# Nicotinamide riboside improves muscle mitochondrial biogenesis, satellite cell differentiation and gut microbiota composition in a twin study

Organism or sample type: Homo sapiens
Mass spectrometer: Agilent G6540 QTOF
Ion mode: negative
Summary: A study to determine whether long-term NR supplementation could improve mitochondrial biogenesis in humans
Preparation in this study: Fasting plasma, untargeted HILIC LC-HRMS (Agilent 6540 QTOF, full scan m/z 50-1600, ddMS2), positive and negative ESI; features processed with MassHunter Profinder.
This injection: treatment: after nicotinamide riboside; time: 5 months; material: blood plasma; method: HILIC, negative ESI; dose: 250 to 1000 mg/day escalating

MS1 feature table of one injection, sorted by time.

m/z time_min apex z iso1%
336.985 1.81 1.5e3 - -
250.991 1.81 1.2e3 - -
252.986 1.81 1.1e3 - -
775.000 1.82 1.4e3 - -
981.004 1.82 1.2e3 - -
815.007 1.83 1.5e3 - -
937.003 1.85 1.3e3 - -
398.988 1.85 1.2e3 - -
182.990 1.86 1.3e3 - -
911.002 1.87 1.2e3 - -
939.005 1.87 1.2e3 - -
765.002 1.88 1.4e3 - -
1013.003 1.89 1.1e3 - -
757.005 1.90 1.4e3 - -
252.987 1.90 1.1e3 - -
1089.005 1.91 1.1e3 - -
823.000 1.92 1.3e3 - -
865.002 1.92 1.3e3 - -
895.001 1.93 1.2e3 - -
913.001 1.93 1.2e3 - -
254.988 1.94 1.4e3 - -
991.005 1.94 1.2e3 - -
364.988 1.95 1.5e3 - -
281.003 1.95 1.2e3 - -
767.000 1.96 1.5e3 - -
286.982 1.97 1.4e3 - -
879.000 1.97 1.3e3 - -
1073.007 1.97 1.1e3 - -
883.006 1.99 1.3e3 - -
905.002 1.99 1.3e3 - -
891.009 1.99 1.2e3 - -
925.002 1.99 1.2e3 - -
328.990 2.01 1.5e3 - -
594.989 2.02 1.5e3 - -
957.003 2.03 1.3e3 - -
132.868 2.05 1.1e3 - -
677.001 2.06 1.5e3 - -
852.999 2.06 1.3e3 - -
847.002 2.06 1.3e3 - -
274.985 2.06 1.3e3 - -
885.000 2.07 1.3e3 - -
977.002 2.07 1.2e3 - -
260.999 2.08 1.1e3 - -
775.005 2.08 1.1e3 - -
348.990 2.09 1.4e3 - -
995.000 2.09 1.1e3 - -
1005.005 2.11 1.3e3 - -
985.005 2.11 1.1e3 - -
588.990 2.12 1.4e3 - -
857.000 2.12 1.3e3 - -
871.002 2.13 1.2e3 - -
364.990 2.14 1.5e3 - -
839.000 2.14 1.4e3 - -
945.003 2.14 1.1e3 - -
983.008 2.14 1.1e3 - -
739.000 2.16 1.5e3 - -
291.007 2.16 1.4e3 - -
290.987 2.16 1.1e3 - -
899.003 2.18 1.3e3 - -
881.001 2.19 1.3e3 - -
949.003 2.19 1.3e3 - -
330.988 2.20 1.5e3 - -
609.000 2.20 1.2e3 - -
180.986 2.22 1.4e3 - -
883.000 2.22 1.3e3 - -
871.002 2.22 1.3e3 - -
1009.006 2.22 1.1e3 - -
252.990 2.23 1.2e3 - -
529.001 2.24 1.3e3 - -
901.009 2.24 1.2e3 - -
953.003 2.25 1.3e3 - -
1049.005 2.25 1.1e3 - -
1027.003 2.26 1.1e3 - -
254.988 2.27 1.5e3 - -
291.007 2.27 1.3e3 - -
330.982 2.28 1.2e3 - -
766.999 2.29 1.5e3 - -
758.999 2.29 1.5e3 - -
755.000 2.29 1.4e3 - -
921.003 2.29 1.3e3 - -
951.002 2.30 1.2e3 - -
280.984 2.31 1.4e3 - -
893.002 2.31 1.2e3 - -
927.003 2.31 1.2e3 - -
206.990 2.34 1.3e3 - -
919.002 2.36 1.2e3 - -
428.990 2.37 1.5e3 - -
853.002 2.37 1.4e3 - -
698.999 2.37 1.4e3 - -
831.004 2.37 1.4e3 - -
963.003 2.37 1.2e3 - -
757.000 2.38 1.5e3 - -
847.001 2.38 1.4e3 - -
608.999 2.38 1.4e3 - -
985.007 2.38 1.4e3 - -
743.000 2.39 1.5e3 - -
843.001 2.39 1.4e3 - -
979.005 2.39 1.1e3 - -
857.002 2.40 1.2e3 - -
687.001 2.41 1.4e3 - -
